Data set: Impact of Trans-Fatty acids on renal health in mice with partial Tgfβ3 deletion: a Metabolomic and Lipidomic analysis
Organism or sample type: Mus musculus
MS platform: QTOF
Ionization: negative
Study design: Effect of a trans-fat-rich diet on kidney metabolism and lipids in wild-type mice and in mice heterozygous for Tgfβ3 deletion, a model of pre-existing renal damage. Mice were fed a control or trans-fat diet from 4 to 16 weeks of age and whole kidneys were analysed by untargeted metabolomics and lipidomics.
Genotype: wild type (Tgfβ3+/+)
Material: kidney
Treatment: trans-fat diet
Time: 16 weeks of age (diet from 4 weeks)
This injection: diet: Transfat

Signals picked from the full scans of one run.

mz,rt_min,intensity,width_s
534.806,32.71,1.5e3,23
480.816,32.71,1.4e3,27
267.935,32.71,1.4e3,17
128.932,32.71,1.3e3,60
738.763,32.71,1.1e3,43
404.980,32.71,1.1e3,9
388.874,32.72,3.2e3,24
333.077,32.72,2.8e3,8
276.896,32.72,2.7e3,18
253.919,32.72,2.6e3,8
163.926,32.72,2.5e3,14
456.860,32.72,2.5e3,31
450.845,32.72,2.3e3,5
165.938,32.72,2.0e3,9
178.952,32.72,1.9e3,14
524.849,32.72,1.9e3,61
403.984,32.72,1.9e3,7
232.892,32.72,1.8e3,44
670.778,32.72,1.8e3,29
290.931,32.72,1.6e3,17
318.892,32.72,1.6e3,22
434.870,32.72,1.5e3,9
440.886,32.72,1.5e3,136
294.883,32.72,1.4e3,15
452.847,32.72,1.4e3,20
116.986,32.72,1.4e3,7
310.859,32.72,1.4e3,16
372.898,32.72,1.4e3,14
540.053,32.72,1.2e3,7
418.034,32.72,1.2e3,6
509.032,32.72,1.0e3,5
162.982,32.74,3.0e3,15
437.814,32.74,2.1e3,10
209.926,32.74,2.1e3,21
494.031,32.74,1.5e3,7
128.997,32.74,1.5e3,27
123.005,32.74,1.4e3,22
199.899,32.74,1.4e3,10
511.826,32.74,1.4e3,26
379.978,32.74,1.3e3,6
554.033,32.74,1.2e3,6
365.885,32.74,1.2e3,16
246.934,32.74,1.0e3,21
524.042,32.76,2.8e3,8
227.071,32.76,1.9e3,8
309.858,32.76,1.6e3,19
482.813,32.76,1.5e3,14
353.856,32.76,1.3e3,17
393.114,32.76,1.1e3,7
169.928,32.76,1.1e3,12
605.159,32.76,1.1e3,7
456.007,32.77,3.4e3,5
290.090,32.77,2.9e3,8
480.015,32.77,2.6e3,7
485.139,32.77,2.5e3,8
469.987,32.77,2.1e3,5
305.862,32.77,2.0e3,19
170.988,32.77,2.0e3,39
453.787,32.77,1.8e3,13
662.087,32.77,1.6e3,8
467.039,32.77,1.6e3,7
514.012,32.77,1.6e3,7
165.979,32.77,1.5e3,9
505.802,32.77,1.4e3,14
494.066,32.77,1.4e3,6
303.861,32.77,1.3e3,11
538.020,32.77,1.3e3,7
652.064,32.77,1.1e3,4
200.987,32.77,1.1e3,6
195.947,32.77,1.1e3,26
1019.955,32.77,1.1e3,10
552.792,32.77,9.8e2,13
206.973,32.79,3.4e3,12
458.002,32.79,3.0e3,9
130.888,32.79,2.6e3,12
375.844,32.79,1.9e3,14
303.883,32.79,1.5e3,263
523.776,32.79,1.4e3,16
213.917,32.79,1.4e3,20
116.898,32.79,1.2e3,9
84.939,32.79,1.2e3,14
194.950,32.79,1.2e3,6
122.895,32.79,1.1e3,4
306.861,32.79,1.1e3,10
166.922,32.79,1.1e3,11
344.861,32.79,1.0e3,8
353.201,32.79,1.0e3,10
392.883,32.79,9.9e2,9
99.926,32.81,3.3e3,15
122.931,32.81,2.6e3,15
172.867,32.81,2.5e3,12
178.993,32.81,2.1e3,17
118.896,32.81,2.0e3,58
366.905,32.81,1.8e3,12
147.963,32.81,1.8e3,8
144.871,32.81,1.6e3,9
299.934,32.81,1.6e3,7
532.018,32.81,1.6e3,9
328.983,32.81,1.5e3,43
488.827,32.81,1.3e3,14
215.866,32.81,1.3e3,14
104.996,32.81,1.2e3,60
297.153,32.81,1.1e3,10
339.987,32.81,1.1e3,5
61.989,32.81,1.1e3,11
184.921,32.81,1.0e3,10
222.982,32.81,1.0e3,15
164.837,32.81,1.0e3,8
309.963,32.82,3.5e3,10
174.878,32.82,3.3e3,15
160.842,32.82,3.0e3,12
263.867,32.82,2.9e3,17
162.839,32.82,2.9e3,9
129.868,32.82,2.7e3,9
338.985,32.82,2.4e3,9
294.992,32.82,2.4e3,7
220.979,32.82,2.2e3,10
264.965,32.82,2.1e3,9
254.935,32.82,2.1e3,8
328.955,32.82,2.0e3,6
1065.992,32.82,1.7e3,13
118.943,32.82,1.4e3,15
350.860,32.82,1.4e3,11
123.878,32.82,1.3e3,8
370.002,32.82,1.3e3,4
162.933,32.82,1.3e3,16
203.890,32.82,1.3e3,8
129.976,32.82,1.3e3,14
150.961,32.82,1.3e3,19
447.974,32.82,1.2e3,5
579.812,32.82,1.0e3,6
462.978,32.82,1.0e3,34
124.929,32.82,9.9e2,8
1049.934,32.82,9.9e2,96
406.855,32.84,3.3e3,31
443.830,32.84,2.1e3,13
248.883,32.84,1.7e3,16
466.831,32.84,1.3e3,7
152.900,32.84,1.2e3,8
128.900,32.84,1.1e3,9
129.975,32.84,1.0e3,14
94.981,32.84,9.8e2,8
223.028,32.86,3.0e3,14
384.935,32.86,1.2e3,36
774.949,32.86,9.7e2,52
191.000,32.87,1.2e3,14
98.939,32.87,9.9e2,11
444.973,32.89,2.2e3,41
143.938,32.89,1.8e3,25
239.066,32.89,1.6e3,40
147.011,32.89,1.5e3,11
344.979,32.89,1.4e3,37
512.974,32.89,1.2e3,53
316.948,32.91,1.4e3,41
132.934,32.91,1.2e3,41
666.836,32.91,9.7e2,24
262.911,32.92,1.4e3,482
680.792,32.92,1.2e3,37
642.960,32.94,2.0e3,43
398.887,32.94,1.9e3,31
546.815,32.94,1.3e3,34
530.867,32.94,1.3e3,38
612.805,32.96,1.4e3,35
690.748,32.96,1.3e3,23
542.967,32.97,2.9e3,56
163.978,32.97,2.8e3,183
592.963,32.97,2.4e3,53
330.896,32.97,1.9e3,39
956.966,32.97,1.1e3,111
393.894,32.97,1.1e3,35
396.893,32.99,3.5e3,36
260.916,32.99,2.1e3,42
662.963,32.99,1.2e3,69
626.970,32.99,1.1e3,61
408.844,33.01,1.7e3,37
464.878,33.01,1.3e3,33
598.852,33.01,1.2e3,34
746.779,33.01,1.1e3,26
460.213,33.01,9.9e2,8
926.949,33.01,9.7e2,28
612.967,33.02,1.2e3,58
692.749,33.02,1.2e3,38
754.734,33.02,9.8e2,35
130.940,33.04,3.6e3,115
792.951,33.04,1.1e3,37
116.986,33.04,1.1e3,21
257.920,33.06,1.5e3,48
624.762,33.06,1.3e3,37
120.897,33.06,1.2e3,48
826.955,33.06,1.2e3,38
824.722,33.06,1.0e3,36
488.789,33.06,9.7e2,31
462.881,33.07,1.8e3,38
726.963,33.07,1.2e3,87
622.765,33.09,1.5e3,44
214.913,33.11,2.0e3,28
148.940,33.11,1.9e3,38
328.875,33.11,1.2e3,40
676.966,33.11,1.1e3,80
744.778,33.11,1.1e3,33
234.887,33.11,9.7e2,13
344.856,33.12,1.7e3,39
758.737,33.12,1.4e3,37
206.874,33.12,1.3e3,31
594.836,33.12,1.0e3,26
828.721,33.12,9.9e2,28
194.924,33.14,3.4e3,39
608.803,33.14,1.4e3,42
410.841,33.14,1.1e3,34
1036.993,33.16,1.6e3,445
492.907,33.16,1.2e3,28
250.981,33.16,9.8e2,4
494.969,33.17,3.5e3,56
458.860,33.17,1.4e3,87
147.011,33.17,1.2e3,22
442.910,33.17,1.0e3,20
394.976,33.19,1.6e3,56
692.894,33.19,1.1e3,26
392.911,33.19,1.0e3,12
826.722,33.19,9.7e2,33
296.914,33.21,1.5e3,29
346.911,33.21,1.5e3,26
595.966,33.21,1.4e3,51
446.904,33.21,1.1e3,28
792.887,33.21,1.0e3,28
662.816,33.21,9.7e2,25
148.918,33.22,3.0e3,42
610.807,33.22,1.5e3,38
592.902,33.22,1.4e3,26
795.719,33.22,1.3e3,38
473.837,33.22,1.3e3,37
642.898,33.22,1.1e3,20
341.109,33.22,9.9e2,33
106.926,33.24,1.9e3,45
325.904,33.24,1.6e3,110
678.793,33.24,1.5e3,38
362.946,33.24,1.1e3,16
760.736,33.24,1.0e3,29
351.904,33.26,2.1e3,38
276.860,33.26,9.9e2,20
203.973,33.27,2.8e3,28
542.905,33.27,1.4e3,31
742.890,33.27,1.1e3,25
475.837,33.27,9.7e2,33
161.894,33.31,3.5e3,41
147.893,33.31,1.4e3,35
341.861,33.31,1.1e3,35
776.959,33.31,1.1e3,36
200.940,33.32,2.5e3,39
143.949,33.32,9.8e2,8
692.957,33.34,1.5e3,72
742.955,33.34,1.4e3,42
353.899,33.36,1.4e3,36
1023.976,33.37,2.5e3,747
175.910,33.37,1.6e3,35
376.927,33.37,1.4e3,82
206.942,33.39,2.8e3,38
97.946,33.39,1.7e3,40
143.941,33.39,1.6e3,33
325.903,33.39,1.2e3,11
191.932,33.41,3.2e3,41
186.934,33.41,2.9e3,101
217.952,33.41,2.3e3,32
139.891,33.41,2.3e3,43
660.810,33.41,1.2e3,37
712.960,33.41,1.1e3,70
624.960,33.41,1.1e3,22
231.931,33.42,3.4e3,34
188.946,33.42,2.8e3,36
203.941,33.42,2.8e3,37
174.908,33.42,2.5e3,33
512.873,33.42,2.5e3,14
173.909,33.42,2.4e3,29
170.912,33.42,2.3e3,36
339.862,33.42,2.1e3,32
380.922,33.42,1.9e3,27
672.779,33.42,1.5e3,35
539.896,33.42,1.4e3,66
173.962,33.42,1.4e3,32
528.852,33.42,1.2e3,28
248.877,33.42,1.1e3,5
1061.636,33.42,1.0e3,24
188.933,33.44,3.5e3,51
187.942,33.44,3.3e3,38
349.904,33.44,3.1e3,25
148.900,33.44,3.1e3,43
481.855,33.44,2.9e3,10
526.851,33.44,2.8e3,14
658.803,33.44,1.6e3,9
1075.617,33.44,1.4e3,12
172.910,33.44,1.4e3,35
350.907,33.44,1.3e3,16
486.791,33.44,1.3e3,28
440.886,33.44,1.2e3,34
113.941,33.44,1.1e3,12
510.882,33.44,1.0e3,7
467.877,33.44,1.0e3,8
303.913,33.46,2.1e3,10
178.911,33.46,1.6e3,32
363.883,33.46,1.5e3,13
479.860,33.46,1.3e3,6
97.005,33.46,1.1e3,11
752.720,33.46,1.0e3,12
689.820,33.46,1.0e3,23
617.767,33.46,9.7e2,5
388.874,33.47,3.3e3,11
434.871,33.47,2.9e3,8
334.865,33.47,2.7e3,11
86.976,33.47,2.7e3,6
57.962,33.47,2.4e3,95
470.818,33.47,2.4e3,8
536.804,33.47,2.0e3,9
518.830,33.47,1.7e3,7
116.986,33.47,1.7e3,19
618.763,33.47,1.6e3,13
484.795,33.47,1.6e3,8
682.738,33.47,1.4e3,8
586.814,33.47,1.4e3,8
140.995,33.47,1.3e3,12
485.855,33.47,1.3e3,34
557.869,33.47,1.3e3,17
234.888,33.47,1.1e3,15
452.846,33.49,2.5e3,8
465.821,33.49,2.2e3,7
602.787,33.49,2.1e3,9
534.805,33.49,2.1e3,9
612.757,33.49,2.1e3,11
318.892,33.49,2.0e3,8
616.752,33.49,1.9e3,8
70.999,33.49,1.9e3,7
521.775,33.49,1.6e3,19
732.743,33.49,1.3e3,5
748.716,33.49,1.3e3,5
684.735,33.49,1.3e3,8
666.763,33.49,1.2e3,4
548.798,33.49,1.2e3,7
246.933,33.49,1.1e3,10
84.939,33.49,1.1e3,11
831.949,33.49,1.1e3,14
164.928,33.51,3.1e3,15
480.811,33.51,3.1e3,7
232.892,33.51,3.0e3,8
248.883,33.51,2.4e3,13
435.816,33.51,2.2e3,10
326.834,33.51,2.1e3,7
115.991,33.51,2.1e3,12
178.951,33.51,2.0e3,11
596.782,33.51,2.0e3,7
464.833,33.51,1.8e3,8
372.899,33.51,1.7e3,11
347.820,33.51,1.6e3,5
454.847,33.51,1.6e3,9
580.803,33.51,1.5e3,4
157.931,33.51,1.5e3,41
56.943,33.51,1.4e3,13
478.819,33.51,1.2e3,6
72.938,33.51,1.2e3,10
746.714,33.51,1.1e3,6
619.773,33.51,1.1e3,10
310.858,33.52,3.4e3,11
207.919,33.52,3.3e3,17
983.993,33.52,3.0e3,24
137.900,33.52,2.8e3,17
567.772,33.52,2.8e3,5
92.902,33.52,2.8e3,17
122.931,33.52,2.7e3,16
511.828,33.52,2.2e3,12
129.937,33.52,2.1e3,42
421.838,33.52,2.1e3,7
213.917,33.52,2.1e3,15
275.903,33.52,2.0e3,18
505.803,33.52,1.9e3,6
423.836,33.52,1.7e3,5
569.771,33.52,1.7e3,6
308.907,33.52,1.6e3,10
87.925,33.52,1.5e3,18
246.886,33.52,1.4e3,7
134.915,33.52,1.4e3,4
653.734,33.52,1.3e3,5
635.758,33.52,1.3e3,4
404.818,33.52,1.3e3,6
166.923,33.52,1.3e3,14
441.815,33.52,1.3e3,5
128.997,33.52,1.2e3,8
551.796,33.52,1.2e3,8
124.928,33.52,1.2e3,14
1165.985,33.52,1.1e3,5
900.949,33.52,9.9e2,47
1031.976,33.52,9.7e2,6
880.943,33.54,3.4e3,60
182.897,33.54,3.3e3,17
482.811,33.54,3.0e3,6
305.862,33.54,2.9e3,7
215.866,33.54,2.8e3,15
455.792,33.54,2.8e3,7
366.907,33.54,2.7e3,51
583.748,33.54,2.4e3,6
294.884,33.54,2.4e3,13
211.919,33.54,2.4e3,14
258.984,33.54,2.2e3,10
